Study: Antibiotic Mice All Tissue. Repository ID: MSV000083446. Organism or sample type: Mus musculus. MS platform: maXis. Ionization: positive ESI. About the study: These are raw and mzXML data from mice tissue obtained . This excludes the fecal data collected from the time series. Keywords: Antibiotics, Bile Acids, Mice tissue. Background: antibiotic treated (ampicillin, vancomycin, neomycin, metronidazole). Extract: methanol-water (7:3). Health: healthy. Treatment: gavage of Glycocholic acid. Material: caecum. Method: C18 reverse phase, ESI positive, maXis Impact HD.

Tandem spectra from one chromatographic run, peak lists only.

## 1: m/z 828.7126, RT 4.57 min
mz I(rel)
630.2540 0.057
573.2233 0.059
462.2659 0.075
392.2184 0.068
387.1515 0.107
274.1019 0.092
254.1121 0.105
230.1560 0.102
229.1537 1.000
201.0867 0.059

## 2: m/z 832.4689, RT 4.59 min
mz I(rel)
673.3901 0.396
462.2648 0.270
364.1868 0.686
337.2482 0.222
310.2100 0.344
274.1018 0.276
251.1016 0.515
230.1548 0.260
229.1543 1.000
223.1083 0.230

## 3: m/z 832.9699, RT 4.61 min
mz I(rel)
673.3873 0.261
650.8835 0.141
560.3088 0.166
462.2662 0.192
364.1870 0.554
310.2073 0.403
251.1016 1.000
229.1512 0.314
223.1055 0.173
197.1276 0.195

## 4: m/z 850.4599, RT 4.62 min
mz I(rel)
616.2321 0.144
615.2370 0.215
586.2268 0.165
585.2214 0.283
439.1895 0.073
326.2352 0.068
308.2189 0.100
216.1400 0.092
215.1383 1.000
177.0533 0.084

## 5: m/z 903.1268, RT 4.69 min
mz I(rel)
491.2531 0.073
456.2766 0.232
403.1780 0.077
344.2073 0.068
343.1927 0.162
314.1469 0.072
230.1552 0.134
229.1523 1.000
215.1400 0.083
207.0625 0.081

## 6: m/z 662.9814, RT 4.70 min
mz I(rel)
314.1333 0.114
233.1621 0.110
231.1199 0.110
230.1129 1.000
229.1531 0.136
212.1046 0.123
195.0743 0.276
186.0902 0.132
120.0810 0.127
119.0800 0.182

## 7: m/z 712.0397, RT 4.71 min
mz I(rel)
518.3136 0.166
465.2743 0.146
303.0971 0.143
229.1478 0.134
219.1473 0.140
214.1628 0.224
213.1577 0.946
186.1657 0.150
185.1630 1.000
145.0936 0.157

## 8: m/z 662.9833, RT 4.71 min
mz I(rel)
443.1768 0.120
231.1159 0.141
230.1128 1.000
229.1568 0.106
219.1443 0.113
215.1335 0.133
202.1210 0.163
195.0742 0.223
120.0814 0.209
119.0832 0.235

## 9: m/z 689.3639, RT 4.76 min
mz I(rel)
632.3746 0.186
531.7978 0.123
513.3181 0.128
316.1497 0.265
263.1432 0.111
245.1246 0.196
215.1365 0.157
187.1069 1.000
159.1113 0.610
102.0559 0.109

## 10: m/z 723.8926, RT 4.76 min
mz I(rel)
408.2237 0.360
296.1435 0.400
295.1414 1.000
267.1487 0.364
229.1547 0.248
203.1439 0.198
192.0983 0.214
187.1059 0.225
136.0739 0.218
120.0796 0.246

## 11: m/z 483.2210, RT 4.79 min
mz I(rel)
289.1765 0.100
217.0830 0.093
191.1045 0.172
175.1174 0.090
175.0760 0.112
152.0788 0.194
151.0745 1.000
129.1026 0.092
120.0804 0.104
110.0702 0.093

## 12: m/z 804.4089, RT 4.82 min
mz I(rel)
317.2020 0.072
268.1690 0.089
240.1639 0.105
229.1496 0.059
217.1368 0.057
216.1407 0.133
215.1381 1.000
208.0635 0.058
187.1051 0.056
169.0965 0.076

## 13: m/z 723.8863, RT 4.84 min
mz I(rel)
601.3681 0.097
462.2645 0.125
455.2941 0.077
427.7509 0.073
228.1351 0.160
218.1241 0.075
217.1164 1.000
201.1222 0.137
187.1111 0.089
177.0551 0.101

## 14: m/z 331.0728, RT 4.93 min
mz I(rel)
230.0441 0.080
229.0491 0.157
228.0458 1.000
226.0333 0.064
194.0562 0.218
183.0628 0.078
182.0588 0.215
167.0738 0.070
159.0235 0.061
115.0555 0.079

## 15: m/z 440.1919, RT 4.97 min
mz I(rel)
351.0880 0.056
325.1047 0.126
308.0641 0.049
201.0547 0.069
178.0532 0.098
177.0538 1.000
159.0912 0.050
156.0804 0.048
145.0276 0.289
110.0741 0.068

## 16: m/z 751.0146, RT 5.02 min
mz I(rel)
637.3021 0.106
479.2032 0.163
451.2173 0.127
399.1447 0.099
316.1471 0.706
213.1561 0.114
201.1209 0.688
173.1260 1.000
173.0853 0.098
159.0880 0.186

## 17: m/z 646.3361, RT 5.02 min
mz I(rel)
644.0112 0.211
328.2186 0.091
216.1349 0.188
215.1348 1.000
189.1201 0.191
159.0853 0.101
132.1010 0.112
120.0831 0.159
116.0714 0.091
86.0957 0.158

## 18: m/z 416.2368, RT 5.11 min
mz I(rel)
302.1289 0.096
256.1268 0.122
230.1154 0.764
187.0714 0.411
184.1119 0.181
138.0567 0.096
136.0836 0.117
132.0092 1.000
115.0550 0.119
110.0701 0.172

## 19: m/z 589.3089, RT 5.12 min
mz I(rel)
407.1625 0.053
361.1705 0.068
333.1791 0.061
287.1692 0.055
229.1548 0.063
221.0964 0.193
220.0901 1.000
176.1043 0.100
159.0891 0.056
116.0691 0.089

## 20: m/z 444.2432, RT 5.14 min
mz I(rel)
251.1702 0.205
233.1577 0.050
207.1480 0.057
140.1051 0.119
139.0933 0.063
138.0893 1.000
122.0580 0.117
120.0782 0.059
112.0843 0.046
110.0715 0.075

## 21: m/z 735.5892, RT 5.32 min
mz I(rel)
379.2943 0.121
221.0833 0.111
215.1366 0.181
201.1223 0.224
185.1621 0.141
174.1145 0.101
173.1285 1.000
159.0939 0.224
136.0766 0.101
120.0828 0.097

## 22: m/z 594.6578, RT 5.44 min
mz I(rel)
579.3109 0.141
482.2611 0.153
369.1741 0.206
351.1659 0.627
323.1730 0.212
256.0927 0.202
239.0872 0.128
238.0836 1.000
237.1322 0.124
120.0823 0.128

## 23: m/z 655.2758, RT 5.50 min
mz I(rel)
655.2770 1.000
461.2956 0.060
415.1945 0.085
229.1154 0.073
173.1276 0.063
165.0915 0.151
159.0895 0.075
129.1049 0.081
121.1014 0.080
86.0991 0.082

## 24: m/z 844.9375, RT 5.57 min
mz I(rel)
844.9470 0.163
689.3708 0.288
688.3710 0.589
470.2408 0.410
348.1931 0.216
347.1886 0.560
329.1859 0.203
242.1511 0.216
219.1327 1.000
213.1628 0.184

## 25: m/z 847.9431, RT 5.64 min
mz I(rel)
527.2454 0.379
430.2667 0.209
415.1643 0.196
414.1556 0.645
343.1256 0.334
318.1805 0.196
317.1799 1.000
246.1416 0.647
219.1367 0.204
189.1205 0.330

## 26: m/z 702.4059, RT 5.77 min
mz I(rel)
334.1817 0.125
333.1798 1.000
333.1307 0.071
287.1769 0.077
287.1443 0.064
229.1518 0.066
201.1220 0.103
184.0710 0.223
175.1193 0.059
117.0770 0.064

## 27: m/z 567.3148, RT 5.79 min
mz I(rel)
340.1685 0.061
339.1620 0.081
229.1519 0.091
227.0891 0.129
226.0852 1.000
199.0951 0.115
198.0894 0.487
191.1062 0.076
151.0736 0.076
129.0989 0.067

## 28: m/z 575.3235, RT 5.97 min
mz I(rel)
399.2537 0.062
320.1887 0.084
319.1788 0.180
299.1711 0.322
272.1783 0.181
271.1780 1.000
229.1508 0.070
175.1199 0.073
172.1132 0.119
158.0980 0.130

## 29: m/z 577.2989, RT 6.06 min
mz I(rel)
263.2029 0.150
217.0851 0.347
205.1236 0.391
201.1231 0.247
192.1118 0.194
191.1070 0.543
177.0947 0.191
175.0798 0.280
152.0798 0.149
151.0755 1.000

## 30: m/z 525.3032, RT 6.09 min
mz I(rel)
270.1615 0.112
269.1614 0.351
224.1571 0.062
199.1840 0.065
185.0772 0.210
184.0731 1.000
183.1494 0.068
180.1042 0.062
150.0879 0.069
147.0447 0.083

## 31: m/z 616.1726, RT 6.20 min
mz I(rel)
616.1746 1.000
558.1631 0.116
557.1616 0.540
286.9845 0.166
200.1397 0.120
175.1188 0.134
151.0716 0.110
149.0983 0.070
141.0235 0.073
129.1048 0.239

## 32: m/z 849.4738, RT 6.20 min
mz I(rel)
734.4176 0.134
577.2978 0.109
569.3334 0.120
525.2982 0.124
481.2481 0.183
480.2479 1.000
412.2219 0.119
316.1770 0.110
315.1667 0.336
229.1534 0.174

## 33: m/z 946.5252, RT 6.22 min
mz I(rel)
831.4598 1.000
716.3970 0.716
577.2984 0.678
569.3311 0.752
525.3065 0.583
462.2355 0.730
412.2206 0.602
315.1715 0.570
263.1367 0.777
229.1542 0.609

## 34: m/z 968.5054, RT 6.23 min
mz I(rel)
968.5101 1.000
925.4897 0.049
853.4424 0.050
516.2968 0.046
495.3326 0.044
494.3235 0.076
355.2227 0.040
311.2467 0.070
167.0387 0.040
138.0625 0.043

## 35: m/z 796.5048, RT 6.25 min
mz I(rel)
518.3087 0.060
517.3027 0.245
516.3033 1.000
458.2334 0.135
457.2287 0.473
372.1692 0.037
325.1801 0.036
243.1182 0.037
184.0681 0.063
104.1086 0.286

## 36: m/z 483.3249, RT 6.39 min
mz I(rel)
308.2931 0.051
299.2530 0.037
185.0732 0.061
184.0719 1.000
125.0004 0.101
105.1101 0.024
104.1068 0.205
86.0971 0.058

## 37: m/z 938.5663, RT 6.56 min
mz I(rel)
518.3151 0.139
496.3256 0.124
455.2913 0.356
454.2916 1.000
436.2766 0.256
314.2783 0.132
313.2706 0.771
226.8973 0.145
216.0598 0.184
184.0738 0.154

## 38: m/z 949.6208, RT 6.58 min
mz I(rel)
518.3246 0.033
498.3415 0.035
498.2505 0.027
497.3384 0.222
496.3343 1.000
185.0759 0.063
184.0714 0.975

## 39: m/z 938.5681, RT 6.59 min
mz I(rel)
518.3104 0.125
455.2954 0.310
454.2892 0.955
454.2181 0.108
437.2840 0.136
436.2762 0.318
393.2404 0.128
314.2745 0.200
313.2701 1.000
184.0710 0.163

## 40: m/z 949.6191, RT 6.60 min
mz I(rel)
946.9386 0.035
518.3145 0.079
498.3594 0.045
498.2549 0.047
497.3536 0.165
496.3351 1.000
313.2612 0.037
185.0711 0.060
184.0721 0.864
181.1135 0.038

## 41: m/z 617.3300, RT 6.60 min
mz I(rel)
291.0876 0.234
247.0952 0.185
217.0862 0.315
191.1076 0.266
175.0737 0.425
165.0919 0.128
161.1280 0.156
152.0791 0.113
151.0742 1.000
149.1350 0.128

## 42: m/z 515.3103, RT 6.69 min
mz I(rel)
478.3248 0.036
460.2503 0.053
459.2458 1.000
327.2824 0.023
313.2750 0.087
184.0724 0.022
146.9804 0.063
104.1073 0.466
86.0976 0.025

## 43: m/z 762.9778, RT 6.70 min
mz I(rel)
760.5934 0.085
519.3317 0.207
518.3177 1.000
497.3436 0.090
496.3345 0.179
460.2553 0.070
459.2343 0.070
184.0735 0.375
105.1096 0.140
104.1059 0.396

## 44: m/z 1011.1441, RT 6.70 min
mz I(rel)
599.4443 0.034
519.3229 0.145
518.3187 1.000
498.3403 0.043
497.3433 0.265
497.2863 0.030
497.2278 0.027
496.3369 0.610
480.3041 0.026
459.2483 0.048

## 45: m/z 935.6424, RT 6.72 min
mz I(rel)
518.3184 0.028
498.3376 0.068
497.3387 0.320
496.3360 1.000
478.3298 0.050
184.0749 0.103
104.1081 0.041

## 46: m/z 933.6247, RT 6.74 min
mz I(rel)
498.3412 0.069
497.3388 0.319
496.3357 1.000
496.2478 0.029
478.3279 0.039
438.2968 0.066
341.2070 0.024
184.0711 0.159
104.1070 0.125

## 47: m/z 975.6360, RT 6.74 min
mz I(rel)
540.3708 0.081
518.3125 0.056
498.3495 0.058
497.3430 0.272
496.3364 1.000
496.2802 0.094
460.2711 0.067
439.2989 0.062
438.2955 0.210
184.0746 0.127

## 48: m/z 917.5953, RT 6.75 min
mz I(rel)
481.3132 0.271
480.3093 1.000
462.2966 0.300
439.2921 0.124
438.2944 0.655
420.2851 0.078
340.2871 0.110
339.2887 0.428
284.1926 0.100
266.2653 0.079

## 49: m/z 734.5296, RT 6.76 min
mz I(rel)
439.2992 0.237
438.2950 1.000
420.2857 0.152
364.2547 0.044
285.2948 0.053
284.2928 0.263
267.2833 0.080
266.2828 0.364
184.0724 0.081
155.0123 0.046

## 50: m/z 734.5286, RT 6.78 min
mz I(rel)
440.3025 0.075
439.3008 0.241
438.2952 1.000
420.2869 0.105
284.2941 0.198
267.2879 0.119
266.2814 0.311
198.0504 0.069
184.0700 0.199
155.0074 0.061

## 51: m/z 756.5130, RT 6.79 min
mz I(rel)
461.2827 0.067
460.2793 0.298
418.2478 0.092
417.2323 0.476
399.2269 0.081
201.1242 0.068
195.0011 0.066
185.0755 0.086
184.0705 1.000
95.0876 0.053

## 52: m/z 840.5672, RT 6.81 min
mz I(rel)
546.3499 0.032
545.3389 0.237
544.3350 1.000
486.2639 0.119
485.2612 0.285
434.1862 0.024
393.2184 0.023
372.3162 0.024
130.0602 0.031
104.1071 0.372

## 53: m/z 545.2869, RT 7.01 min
mz I(rel)
530.3599 0.071
495.2326 0.034
477.2227 0.049
461.2618 0.263
443.2562 0.061
341.2987 0.161
207.9937 0.110
184.0720 1.000
104.1081 0.302
86.0962 0.042

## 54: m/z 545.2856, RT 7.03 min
mz I(rel)
530.3561 0.082
477.2268 0.045
461.2632 0.312
443.2584 0.095
342.3044 0.037
341.3004 0.133
207.9967 0.115
189.9839 0.046
184.0723 1.000
104.1078 0.351

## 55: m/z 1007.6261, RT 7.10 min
mz I(rel)
549.2884 0.046
548.2963 0.054
526.3083 0.056
483.3213 0.049
482.3238 0.243
393.3602 0.048
343.3091 0.057
342.3014 0.167
341.3003 1.000
157.0960 0.058

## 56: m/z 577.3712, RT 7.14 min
mz I(rel)
466.3624 0.108
233.0784 0.249
203.0672 0.124
202.0641 0.079
192.1158 0.093
178.0889 0.095
177.0887 0.467
161.0579 0.109
151.0755 0.102
137.0580 1.000

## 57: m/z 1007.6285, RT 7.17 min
mz I(rel)
549.2888 0.051
526.2863 0.224
484.3231 0.083
483.3251 0.104
482.3194 1.000
482.2614 0.078
464.3087 0.154
421.2650 0.105
342.3098 0.090
341.3037 0.389

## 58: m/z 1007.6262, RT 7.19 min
mz I(rel)
527.2916 0.119
526.2799 0.393
504.3084 0.083
483.3214 0.259
482.3210 1.000
465.3177 0.148
464.3068 0.279
342.3031 0.085
341.3011 0.567
184.0724 0.242

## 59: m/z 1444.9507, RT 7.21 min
mz I(rel)
1444.9625 0.053
966.6382 0.070
965.6515 0.259
964.6413 0.399
964.5607 0.093
963.6319 1.000
961.6062 0.049
483.3245 0.168
482.3207 0.957
464.3065 0.050

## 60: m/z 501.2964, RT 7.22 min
mz I(rel)
478.2252 0.024
477.2152 0.020
462.2679 0.060
461.2625 1.000
443.2523 0.119
381.2970 0.082
341.3040 0.088
164.0078 0.031
125.1247 0.024
120.9661 0.026

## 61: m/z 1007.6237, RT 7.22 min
mz I(rel)
527.2922 0.083
526.2877 0.281
525.3704 0.256
524.3699 0.832
504.3044 0.078
483.3286 0.194
482.3214 1.000
464.3085 0.122
341.3034 0.347
184.0716 0.545

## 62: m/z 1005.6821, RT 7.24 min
mz I(rel)
526.3669 0.055
526.2827 0.155
525.3762 0.265
524.3679 1.000
524.2365 0.054
483.3270 0.068
482.3234 0.325
464.3101 0.102
341.3040 0.112
184.0730 0.860

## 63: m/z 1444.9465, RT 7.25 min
mz I(rel)
964.6351 0.099
964.5700 0.078
963.6238 0.172
746.0253 0.075
524.3666 0.078
504.3150 0.065
484.3337 0.059
483.3215 0.227
482.3231 1.000
482.2765 0.073

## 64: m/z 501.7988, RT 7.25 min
mz I(rel)
462.2638 0.101
461.2630 1.000
461.2137 0.080
443.2511 0.136
443.2014 0.035
381.2994 0.034
342.3112 0.038
341.3018 0.173
195.0011 0.108
145.9944 0.054

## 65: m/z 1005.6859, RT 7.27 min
mz I(rel)
546.3572 0.077
526.2797 0.110
525.3729 0.248
524.3680 1.000
483.3267 0.138
482.3217 0.129
342.3083 0.070
341.3053 0.108
185.0842 0.085
184.0733 0.751

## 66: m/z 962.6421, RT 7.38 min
mz I(rel)
547.3549 0.025
546.3679 0.033
527.3743 0.022
526.3560 0.034
525.3740 0.321
524.3695 1.000
506.3618 0.057
184.0718 0.213
120.0772 0.021
104.1092 0.139

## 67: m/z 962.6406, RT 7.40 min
mz I(rel)
546.3589 0.027
526.3698 0.048
525.3754 0.311
524.3676 1.000
524.3019 0.067
506.3627 0.028
185.0735 0.021
184.0717 0.097
104.1076 0.112

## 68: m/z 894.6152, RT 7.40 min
mz I(rel)
548.3359 0.045
547.3524 0.238
546.3475 1.000
546.2538 0.035
546.1800 0.024
488.2784 0.041
487.2781 0.262
487.2310 0.031
466.3139 0.026
104.1079 0.266

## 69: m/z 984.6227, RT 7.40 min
mz I(rel)
548.3660 0.046
547.3554 0.382
546.3499 0.842
525.3732 0.054
524.3683 1.000
524.2920 0.056
489.2863 0.039
487.2824 0.097
184.0782 0.086
104.1069 0.246

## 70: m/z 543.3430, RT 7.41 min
mz I(rel)
541.3712 0.041
488.2850 0.114
487.2769 1.000
443.2486 0.021
355.3217 0.027
341.3099 0.057
146.9804 0.132
104.1069 0.641
86.0976 0.030

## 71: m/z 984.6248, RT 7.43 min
mz I(rel)
548.3481 0.077
547.3560 0.305
546.3482 1.000
524.3666 0.565
520.3420 0.051
506.3721 0.050
487.2760 0.073
314.0700 0.039
184.0712 0.088
104.1056 0.269

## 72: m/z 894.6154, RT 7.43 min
mz I(rel)
594.3635 0.053
548.3603 0.062
547.3571 0.240
547.2934 0.083
546.3503 1.000
525.3903 0.056
488.2719 0.111
487.2769 0.268
461.2454 0.094
104.1065 0.256

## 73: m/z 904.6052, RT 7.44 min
mz I(rel)
468.3250 0.151
467.3285 0.486
466.3268 1.000
448.3109 0.113
424.2930 0.059
312.3209 0.086
294.3187 0.155
203.1880 0.056
123.1165 0.068
104.1088 0.056

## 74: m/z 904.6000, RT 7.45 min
mz I(rel)
546.3479 0.079
468.3423 0.089
467.3326 0.222
466.3273 1.000
461.2601 0.072
448.3146 0.095
337.2682 0.072
312.3303 0.122
294.3283 0.059
104.1076 0.073

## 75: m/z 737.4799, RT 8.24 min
mz I(rel)
737.4818 1.000
719.4717 0.041
693.4577 0.053
640.4316 0.049
403.2848 0.029
398.2008 0.021
379.2841 0.049
285.1214 0.021
185.0743 0.052
184.0708 0.508

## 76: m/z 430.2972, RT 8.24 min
mz I(rel)
384.3221 0.036
166.0885 0.225
149.0625 0.070
123.0426 0.041
121.0811 0.200
120.0803 1.000
118.0846 0.043
107.0482 0.066
103.0508 0.093
86.0958 0.035

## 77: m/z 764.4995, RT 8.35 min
mz I(rel)
764.4944 0.138
627.5399 0.023
186.0737 0.052
185.0741 0.103
184.0718 1.000

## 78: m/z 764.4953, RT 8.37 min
mz I(rel)
764.4982 0.057
186.0795 0.029
185.0752 0.108
184.0730 1.000
125.0013 0.038

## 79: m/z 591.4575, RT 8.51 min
mz I(rel)
591.4578 1.000
322.2406 0.051
321.2368 0.308
310.2961 0.033
294.2145 0.038
293.2074 0.357
201.1434 0.032
186.0269 0.032
162.1359 0.031
136.1218 0.033

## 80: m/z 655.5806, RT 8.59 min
mz I(rel)
341.2952 0.060
340.2885 0.144
339.2832 1.000
338.2715 0.035
337.2665 0.148
289.0322 0.021
155.0867 0.023

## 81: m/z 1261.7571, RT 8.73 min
mz I(rel)
367.1401 0.188
366.1378 1.000
205.0903 0.030
204.0869 0.195
186.0726 0.059

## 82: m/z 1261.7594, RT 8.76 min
mz I(rel)
368.1465 0.029
367.1418 0.163
366.1372 1.000
205.0887 0.039
204.0858 0.181
186.0753 0.059

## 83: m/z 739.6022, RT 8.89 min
mz I(rel)
383.3114 0.035
382.3015 0.242
381.2950 1.000
308.2914 0.050
217.0835 0.046
204.0777 0.038
184.0726 0.310

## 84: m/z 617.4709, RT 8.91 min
mz I(rel)
617.4659 0.078
540.0058 0.081
455.9797 0.080
381.3117 0.093
323.2438 0.073
322.2373 0.109
321.2368 0.647
320.2277 0.176
320.1901 0.074
319.2197 1.000

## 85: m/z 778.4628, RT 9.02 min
mz I(rel)
775.5244 0.022
351.1053 0.026
350.0851 0.028
275.0649 0.124
185.0741 0.026
184.0714 1.000
179.0473 0.036
165.0911 0.126
125.0057 0.023

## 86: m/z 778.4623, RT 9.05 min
mz I(rel)
352.1086 0.024
350.0987 0.032
275.0655 0.103
247.0765 0.048
184.0716 1.000
172.0506 0.026
165.0917 0.103
107.0861 0.022
86.0983 0.030

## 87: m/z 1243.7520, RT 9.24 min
mz I(rel)
698.5724 0.040
367.1416 0.113
366.1360 1.000
366.0881 0.051
204.0841 0.164
186.0821 0.070
186.0351 0.033
126.0564 0.035

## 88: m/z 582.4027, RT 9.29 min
mz I(rel)
300.1404 0.136
299.1372 1.000
287.1335 0.044
286.1292 0.372
271.1053 0.032
269.1026 0.037
227.1166 0.073
213.0978 0.027

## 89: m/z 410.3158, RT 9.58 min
mz I(rel)
205.1193 0.132
203.1145 0.097
191.1037 0.228
189.0875 0.179
177.0891 0.083
151.0746 1.000
150.0669 0.189
123.1199 0.093
123.0761 0.153
107.0820 0.097

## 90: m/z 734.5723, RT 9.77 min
mz I(rel)
572.5231 0.247
555.5096 0.147
554.5153 0.239
536.5079 0.146
300.2883 0.161
282.2707 0.195
265.2556 0.077
264.2697 0.149
184.0727 1.000
145.0986 0.063

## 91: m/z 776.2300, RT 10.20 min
mz I(rel)
371.1007 0.286
359.0239 0.192
356.0741 0.175
355.0681 1.000
299.0542 0.300
285.0122 0.144
281.0512 0.171
225.0406 0.186
223.0621 0.190
184.0718 0.189

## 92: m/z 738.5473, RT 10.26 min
mz I(rel)
738.5491 1.000
427.2617 0.076
295.2246 0.063
293.1243 0.060
285.0048 0.063
279.1515 0.065
205.0327 0.060
195.1296 0.065
184.0765 0.236
137.0551 0.055

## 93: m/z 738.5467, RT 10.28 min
mz I(rel)
738.5489 1.000
573.5603 0.025
555.5123 0.029
341.0184 0.028
282.2774 0.030
279.0934 0.026
272.2547 0.034
240.0947 0.024
184.0721 0.091
167.1035 0.027

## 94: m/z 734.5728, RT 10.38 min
mz I(rel)
572.5173 0.110
554.4951 0.254
554.3209 0.129
536.4684 0.101
345.2799 0.092
282.2802 0.193
265.2523 0.129
191.1071 0.092
184.0704 1.000
159.1041 0.101

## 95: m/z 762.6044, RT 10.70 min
mz I(rel)
645.5797 0.092
600.5550 0.064
582.5432 0.170
310.3153 0.064
300.2943 0.060
282.2782 0.230
186.0818 0.076
185.0729 0.133
184.0717 1.000
133.0844 0.057

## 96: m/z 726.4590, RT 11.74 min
mz I(rel)
689.4084 0.027
687.4445 0.128
686.4366 0.597
685.4371 1.000
685.2763 0.028
607.3967 0.028
135.0015 0.027

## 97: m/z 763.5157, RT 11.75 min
mz I(rel)
639.4915 0.173
340.7696 0.048
332.8265 0.047
184.0765 0.149
101.0714 1.000
100.1145 0.057

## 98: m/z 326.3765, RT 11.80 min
mz I(rel)
326.3805 0.808
266.8279 0.056
187.2169 0.188
187.1924 0.056
186.2203 1.000
185.2064 0.047
184.2038 0.072
184.1734 0.047

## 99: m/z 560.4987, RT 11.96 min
mz I(rel)
560.4952 1.000
290.9168 0.038
129.9907 0.041

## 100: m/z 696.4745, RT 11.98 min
mz I(rel)
565.4357 0.073
562.5124 0.140
561.5050 0.411
560.4994 1.000
162.9929 0.057
158.9594 0.134

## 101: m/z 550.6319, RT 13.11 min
mz I(rel)
550.6307 1.000
226.9487 0.162
218.9156 0.089
216.9219 0.189
176.0655 0.222
158.9626 0.241
140.0678 0.085
135.0041 0.213
134.0195 0.089
132.9901 0.112

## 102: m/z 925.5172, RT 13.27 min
mz I(rel)
537.2238 0.031
473.2640 0.038
361.2669 0.049
339.2823 0.179
338.2748 0.277
337.2741 1.000
337.2211 0.042
184.0724 0.030
113.0982 0.032
102.0963 0.040

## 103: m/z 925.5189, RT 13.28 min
mz I(rel)
922.0074 0.042
907.4949 0.034
627.2006 0.030
547.2467 0.032
339.2794 0.145
338.2744 0.276
337.2706 1.000
327.0273 0.031
291.0003 0.059
96.0838 0.033
